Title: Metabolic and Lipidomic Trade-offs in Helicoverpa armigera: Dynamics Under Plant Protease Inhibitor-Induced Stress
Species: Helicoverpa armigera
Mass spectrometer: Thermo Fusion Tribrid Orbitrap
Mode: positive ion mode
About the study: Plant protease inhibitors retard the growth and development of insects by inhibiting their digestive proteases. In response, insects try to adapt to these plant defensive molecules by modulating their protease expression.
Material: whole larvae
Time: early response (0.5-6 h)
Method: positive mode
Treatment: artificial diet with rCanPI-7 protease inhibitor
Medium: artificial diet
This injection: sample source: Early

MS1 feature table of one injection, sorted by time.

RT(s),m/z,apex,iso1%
580,785.543,1.3e5,-
580,680.480,1.3e5,-
580,311.185,1.2e5,-
580,423.273,1.2e5,-
580,757.421,1.1e5,-
581,512.476,8.0e5,33
581,733.511,5.7e5,37
581,1045.982,5.0e5,62
581,512.469,5.0e5,52
581,784.585,1.6e5,66
581,801.498,1.6e5,-
581,574.451,1.3e5,-
581,313.273,1.3e5,-
581,965.704,9.7e4,-
581,406.277,8.6e4,-
583,762.508,1.1e6,44
583,712.492,1.1e6,46
583,513.484,8.1e5,-
583,512.541,3.3e5,-
583,515.964,2.6e5,-
583,509.081,2.5e5,-
583,707.494,2.2e5,-
583,734.473,1.4e5,-
583,793.498,1.4e5,-
583,540.460,1.3e5,-
583,555.351,8.9e4,-
585,699.545,4.0e5,-
585,602.409,3.2e5,-
585,613.445,2.8e5,-
585,603.459,2.1e5,-
585,782.534,2.1e5,-
585,844.509,1.6e5,-
585,864.561,1.2e5,-
585,799.398,1.1e5,-
585,673.481,1.1e5,-
585,619.434,1.0e5,-
587,803.599,6.8e5,36
587,716.523,6.4e5,53
587,573.448,4.3e5,-
587,824.578,3.4e5,-
